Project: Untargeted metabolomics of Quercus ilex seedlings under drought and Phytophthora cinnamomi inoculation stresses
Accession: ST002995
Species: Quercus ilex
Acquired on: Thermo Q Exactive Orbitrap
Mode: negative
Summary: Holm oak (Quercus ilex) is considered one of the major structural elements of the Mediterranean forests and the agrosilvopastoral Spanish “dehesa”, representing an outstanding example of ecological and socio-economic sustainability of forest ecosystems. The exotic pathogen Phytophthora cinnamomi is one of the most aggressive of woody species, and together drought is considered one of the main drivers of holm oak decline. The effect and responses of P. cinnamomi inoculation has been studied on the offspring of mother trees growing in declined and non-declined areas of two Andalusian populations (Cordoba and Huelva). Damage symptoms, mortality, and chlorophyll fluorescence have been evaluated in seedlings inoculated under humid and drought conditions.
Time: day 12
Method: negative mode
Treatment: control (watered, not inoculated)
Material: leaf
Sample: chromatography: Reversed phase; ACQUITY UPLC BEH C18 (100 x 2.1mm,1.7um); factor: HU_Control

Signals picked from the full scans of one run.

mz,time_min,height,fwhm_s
529.1920,6.66,2.5e6,3
723.1174,6.66,2.2e6,3
597.1246,6.66,1.8e6,3
467.1919,6.66,1.3e6,4
677.1117,6.66,1.1e6,3
597.1792,6.66,1.0e6,3
517.1896,6.66,7.7e5,6
581.1854,6.66,1.2e6,3
653.2218,6.66,1.1e6,3
527.2126,6.66,1.0e6,5
417.2129,6.66,9.8e5,4
549.2551,6.66,8.8e5,4
489.1037,6.67,7.5e6,3
433.2077,6.67,4.4e6,3
543.2070,6.67,1.1e6,3
631.2396,6.67,8.9e5,3
513.1970,6.68,2.6e6,3
567.1138,6.68,1.5e6,3
525.2546,6.68,1.4e6,3
601.2133,6.68,3.7e6,3
521.2234,6.68,1.4e6,3
511.1449,6.68,1.3e6,3
543.1713,6.68,9.7e5,3
619.2005,6.68,8.2e5,3
457.1714,6.68,8.0e5,3
113.9887,6.69,7.4e6,3
505.2082,6.69,3.3e6,3
551.2704,6.69,1.7e6,4
589.2496,6.69,1.1e6,3
639.1351,6.69,4.4e6,3
487.1609,6.69,2.5e6,3
245.1392,6.69,1.7e6,3
489.2680,6.69,1.3e6,4
601.1537,6.69,9.0e5,3
421.2805,6.70,2.2e6,5
385.1506,6.70,1.0e6,6
565.2496,6.70,1.0e6,4
407.1920,6.70,1.2e6,3
475.1795,6.70,1.0e6,4
221.0793,6.71,7.1e6,3
297.0742,6.71,1.7e6,3
289.0664,6.71,1.6e6,3
627.1352,6.71,1.5e6,3
319.0561,6.71,1.0e6,3
263.1287,6.71,2.8e6,3
445.1480,6.71,1.7e6,5
265.1055,6.71,1.6e6,3
419.2285,6.71,1.2e6,3
383.1475,6.71,8.7e5,4
489.1958,6.72,1.1e6,3
513.1608,6.72,1.1e6,3
430.1797,6.72,1.0e6,6
517.2280,6.72,9.0e5,7
130.9440,6.72,6.7e6,13
421.2078,6.72,2.3e6,3
573.2339,6.72,1.6e6,3
569.2226,6.72,1.1e6,3
415.1584,6.73,2.2e6,3
509.2233,6.73,4.1e6,4
547.2392,6.73,3.7e6,3
101.9336,6.73,1.6e6,14
577.2861,6.74,4.6e6,3
645.2736,6.74,9.9e5,3
577.2110,6.74,8.8e5,3
519.1138,6.74,8.3e5,3
599.2340,6.74,8.2e5,3
78.9590,6.75,2.5e6,20
89.0243,6.75,1.7e6,70
254.9262,6.75,1.0e6,15
131.9442,6.75,8.2e5,13
597.1247,6.75,1.2e6,3
197.9630,6.75,8.7e5,15
551.1760,6.75,7.8e5,3
431.1920,6.76,6.7e6,3
384.9349,6.76,4.9e6,14
585.2340,6.76,4.5e6,3
415.1971,6.76,2.5e6,3
585.1802,6.76,2.0e6,3
495.1622,6.76,1.5e6,3
520.9094,6.76,1.2e6,3
477.1036,6.76,1.2e6,3
427.1242,6.76,9.3e5,3
489.1767,6.76,9.1e5,3
517.1921,6.76,9.1e6,3
553.2287,6.76,2.5e6,3
483.1860,6.76,1.3e6,4
535.2390,6.77,1.4e6,5
557.1868,6.77,1.2e6,3
598.4183,6.77,9.9e5,3
621.2160,6.77,9.4e5,3
563.2110,6.77,9.2e5,2
417.1765,6.77,8.5e5,3
579.2267,6.77,5.2e6,3
471.1658,6.77,4.8e6,3
463.2184,6.77,2.5e6,4
461.2390,6.77,1.6e6,5
531.2061,6.77,1.2e6,5
585.1584,6.77,1.2e6,3
465.2345,6.77,8.3e5,2
92.9563,6.78,2.9e6,1
92.9553,6.78,1.8e6,1
387.1658,6.78,1.3e6,4
643.2395,6.78,1.1e6,3
491.2837,6.78,2.4e6,3
461.1639,6.79,7.9e6,3
423.2962,6.79,2.1e6,4
908.5166,6.79,2.2e6,4
93.0687,6.79,2.1e6,3
790.5767,6.79,1.7e6,2
93.0668,6.79,1.7e6,3
89.0243,6.79,1.5e6,2
826.5577,6.80,8.0e6,4
888.5578,6.80,7.4e6,3
92.9570,6.80,6.2e6,3
853.5764,6.80,1.9e6,4
481.2288,6.80,1.1e6,4
972.5613,6.80,1.0e6,3
185.1181,6.80,4.6e6,4
902.5643,6.80,8.8e5,4
293.0489,6.81,2.3e6,6
521.2597,6.82,5.8e6,3
922.5324,6.82,3.7e6,5
549.2548,6.82,3.2e6,4
501.1765,6.82,2.8e6,3
443.1919,6.82,8.9e5,3
495.1866,6.82,8.3e5,5
589.2482,6.82,7.7e5,4
585.3488,6.82,1.1e6,6
581.3165,6.83,1.4e6,3
613.2286,6.83,1.2e6,3
467.3234,6.83,9.3e5,3
113.9887,6.84,7.5e6,5
603.2447,6.84,1.0e6,3
631.2394,6.85,1.4e6,3
199.0974,6.85,6.0e6,3
585.2337,6.85,2.7e6,3
155.1076,6.85,1.2e6,3
477.2340,6.86,2.2e6,3
505.2286,6.86,1.7e6,3
221.0793,6.86,9.9e5,3
587.2498,6.86,2.8e6,3
551.1765,6.86,1.2e6,3
557.2597,6.86,8.8e5,3
431.1920,6.87,7.5e6,5
241.1080,6.87,8.0e5,4
509.2233,6.87,4.2e6,3
465.1761,6.87,1.1e6,3
577.2109,6.87,8.4e5,3
395.1472,6.88,1.4e6,3
421.2805,6.88,1.4e6,6
489.2680,6.88,1.1e6,6
547.2025,6.88,1.0e6,4
266.9188,6.88,9.3e5,10
417.1765,6.88,8.7e5,4
641.2811,6.88,8.4e5,3
78.9590,6.88,2.6e6,36
216.9282,6.88,1.0e6,31
181.0869,6.88,9.1e5,3
214.1447,6.89,1.2e6,3
567.1690,6.89,1.0e6,4
197.9630,6.89,9.8e5,31
503.2132,6.89,7.8e5,4
583.2185,6.89,1.6e6,3
419.1922,6.90,2.0e6,3
387.1658,6.90,1.3e6,4
573.2340,6.90,1.1e6,3
539.1764,6.90,9.9e5,3
241.1445,6.90,1.5e6,3
419.0981,6.90,1.4e6,3
481.1326,6.90,1.3e6,3
130.9440,6.91,7.5e6,9
125.0242,6.91,1.9e6,178
473.1814,6.91,1.3e6,3
113.9887,6.91,8.4e6,4
511.2155,6.91,5.1e6,3
413.1451,6.91,4.7e6,3
112.9815,6.91,2.5e6,9
487.1609,6.91,8.0e5,3
573.1797,6.92,4.7e6,3
557.1637,6.92,1.4e6,3
495.1868,6.93,3.8e6,3
609.1245,6.93,1.9e6,3
585.2539,6.93,1.8e6,3
595.2388,6.93,1.2e6,3
495.2446,6.93,9.4e5,4
491.2133,6.93,5.4e6,3
481.2078,6.93,3.4e6,3
281.1028,6.93,2.7e6,3
477.2340,6.93,1.3e6,3
559.2006,6.93,1.0e6,3
583.2003,6.93,9.5e5,3
445.2443,6.94,6.3e6,3
595.2009,6.94,1.1e6,3
114.9339,6.94,1.0e6,33
607.2003,6.94,8.7e5,3
405.1763,6.95,6.3e6,3
495.1504,6.95,5.4e6,3
585.2182,6.95,5.3e6,3
473.1638,6.95,7.8e5,3
513.2317,6.95,1.3e6,3
489.1037,6.96,1.8e6,3
271.0611,6.96,3.5e6,3
445.1689,6.97,4.1e6,5
235.9259,6.98,2.3e6,48
232.9442,6.98,1.9e6,31
509.2238,6.98,1.3e6,6
577.2862,6.98,1.2e6,8
551.2709,6.98,9.5e5,3
585.1587,6.98,9.3e5,3
471.1656,6.98,8.4e5,3
443.1321,6.98,8.0e5,3
469.1865,6.99,8.0e5,4
481.2288,6.99,6.3e6,3
537.2336,6.99,1.3e6,4
517.1710,6.99,8.9e5,3
523.2390,6.99,8.5e5,8
535.2024,7.00,9.3e5,4
521.2598,7.00,5.4e6,3
91.0036,7.00,4.8e6,34
573.1796,7.01,3.8e6,3
549.2160,7.01,2.1e6,3
373.1500,7.01,1.2e6,3
333.1089,7.01,9.0e5,3
441.1376,7.01,8.0e5,3
489.2680,7.01,7.8e5,5
1017.6580,7.02,2.8e6,3
519.2438,7.02,1.5e6,4
1001.6419,7.02,1.2e6,3
461.2028,7.02,9.5e5,3
507.2080,7.02,5.5e6,3
491.2837,7.02,2.8e6,5
939.6417,7.02,2.7e6,3
152.9780,7.02,2.0e6,54
575.1956,7.02,1.8e6,3
1035.6167,7.02,1.4e6,3
567.2443,7.02,1.1e6,3
248.9468,7.02,8.3e5,39
479.1921,7.03,1.4e6,3
541.1921,7.04,1.5e6,3
423.2962,7.04,2.5e6,7
445.2074,7.04,1.2e6,4
637.3414,7.05,1.5e6,3
507.1870,7.05,1.2e6,3
809.3024,7.05,1.2e6,3
569.3539,7.05,4.2e6,3
513.1970,7.05,2.7e6,3
567.1713,7.05,1.4e6,3
627.1902,7.05,9.5e5,3
130.9440,7.06,5.4e6,1
567.1141,7.06,8.1e5,3
201.1131,7.06,7.8e5,3
433.2077,7.06,1.3e6,4
511.2390,7.06,9.4e5,3
183.1025,7.07,6.7e6,3
721.1391,7.07,1.2e6,3
489.1976,7.07,1.2e6,7
551.2496,7.07,1.1e6,3
251.0899,7.07,9.5e5,3
487.2182,7.07,8.3e5,5
503.2115,7.07,9.2e5,3
280.8980,7.07,8.6e5,24
767.1437,7.08,4.6e6,3
531.1139,7.08,1.9e6,3
435.2237,7.08,1.7e6,3
89.0243,7.08,1.5e6,32
637.2476,7.08,1.1e6,3
785.1024,7.08,7.8e5,3
113.9887,7.09,8.0e6,3
475.2183,7.09,1.3e6,6
463.2185,7.09,1.2e6,4
617.2600,7.09,1.8e6,3
429.1762,7.09,1.3e6,9
549.1584,7.10,1.8e6,3
223.1337,7.10,1.6e6,3
289.1056,7.10,7.7e5,3
587.1953,7.10,5.1e6,4
571.1795,7.10,1.2e6,4
335.1110,7.10,1.0e6,3
509.1790,7.10,8.7e5,3
737.1330,7.11,5.6e6,3
497.1661,7.11,1.9e6,3
441.1915,7.11,1.6e6,3
435.1293,7.11,1.2e6,3
691.1277,7.11,9.1e5,3
755.0916,7.11,8.9e5,3
497.2013,7.11,8.3e5,3
445.2441,7.11,8.6e6,3
491.2132,7.11,6.8e6,3
513.2313,7.11,2.7e6,3
583.1659,7.11,1.8e6,3
559.2185,7.11,1.4e6,3
273.0767,7.12,1.8e6,3
559.2001,7.12,1.5e6,7
545.1847,7.13,2.4e6,3
529.1688,7.13,8.9e5,3
485.1663,7.13,8.2e5,4
567.2654,7.13,8.0e5,4
597.2548,7.14,1.8e6,3
594.1330,7.14,1.7e6,3
643.1659,7.14,8.7e5,3
113.9887,7.14,7.8e6,3
243.1600,7.14,1.1e6,3
452.1672,7.14,1.1e6,3
112.9815,7.15,2.5e6,18
315.0508,7.15,7.7e5,3
593.1297,7.15,4.5e6,3
405.1763,7.15,8.5e5,3
613.2860,7.15,8.2e5,3
415.1608,7.15,7.7e5,3
130.9440,7.16,7.8e6,6
463.2548,7.16,2.5e6,3
619.2602,7.16,9.0e5,4
455.2131,7.16,8.2e5,3
221.9466,7.17,2.6e6,49
581.1870,7.17,1.5e6,3
481.2288,7.17,9.9e5,5
543.2077,7.17,6.8e6,3
567.3382,7.17,5.5e6,3
611.1950,7.17,2.2e6,3
659.2703,7.17,1.3e6,3
511.2178,7.17,1.1e6,5
573.2183,7.18,2.5e6,3
635.3256,7.18,1.6e6,3
809.3021,7.18,1.5e6,3
523.2389,7.18,2.4e6,3
419.2284,7.18,2.3e6,3
236.0960,7.18,1.8e6,3
627.2652,7.18,1.1e6,8
487.2161,7.18,8.3e5,3
537.2181,7.19,1.5e6,3
463.2186,7.19,9.4e5,4
575.1947,7.20,2.6e6,3
112.9820,7.20,2.5e6,3
201.1131,7.20,1.4e6,3
445.2074,7.20,9.3e5,3
559.2000,7.20,2.6e6,4
657.2370,7.21,1.3e6,3
589.2497,7.21,5.3e6,5
377.1813,7.21,3.1e6,5
477.2339,7.22,1.3e6,5
537.2539,7.22,8.4e5,3
441.1375,7.23,8.3e6,3
535.2023,7.23,1.5e6,3
483.1874,7.23,9.6e5,4
363.1214,7.23,7.9e5,3
130.9440,7.24,8.3e6,5
223.1337,7.24,1.1e6,3
545.2231,7.24,2.2e6,3
495.2453,7.24,1.4e6,3
617.2599,7.24,8.3e5,3
611.2704,7.25,2.1e6,3
525.2335,7.25,1.7e6,3
266.9187,7.25,1.2e6,17
531.1138,7.25,1.0e6,6
629.1856,7.26,3.0e6,3
521.2235,7.26,1.5e6,3
505.2289,7.26,1.0e6,3
533.2599,7.26,8.6e5,3
441.1914,7.26,1.8e6,4
407.3011,7.27,3.8e6,3
112.9813,7.27,2.4e6,4
545.2001,7.27,1.8e6,4
595.2392,7.27,1.6e6,3
549.2343,7.27,1.5e6,3
254.9262,7.27,1.5e6,31
537.2339,7.27,1.3e6,3
483.2006,7.27,9.0e5,3
555.1849,7.27,7.8e5,3
384.9349,7.28,8.5e6,18
561.2160,7.28,7.6e6,4
520.9094,7.28,2.9e6,15
226.9274,7.28,8.5e5,31
579.1745,7.28,8.4e5,3
113.9887,7.28,7.6e6,1
499.1820,7.28,5.7e6,3
593.1297,7.29,4.7e6,3
521.2023,7.29,1.3e6,3
707.1224,7.29,1.0e6,3
445.2441,7.30,3.2e6,3
415.1971,7.30,2.3e6,3
483.1849,7.30,2.2e6,4
513.2312,7.30,9.8e5,4
164.9568,7.31,7.5e6,32
553.2285,7.31,7.8e5,5
371.0744,7.33,2.9e6,3
257.0818,7.33,2.7e6,3
651.1349,7.33,2.6e6,3
515.2126,7.33,1.9e6,3
243.1599,7.33,1.4e6,5
479.2128,7.33,9.3e5,4
421.2806,7.34,1.1e6,3
623.1405,7.34,1.1e6,3
625.2861,7.34,4.9e6,3
489.2681,7.34,1.8e6,3
693.2494,7.34,1.0e6,3
441.1376,7.34,1.0e6,4
663.2630,7.35,3.7e6,3
593.1538,7.35,8.7e6,3
167.1078,7.35,1.4e6,3
339.0927,7.35,1.3e6,3
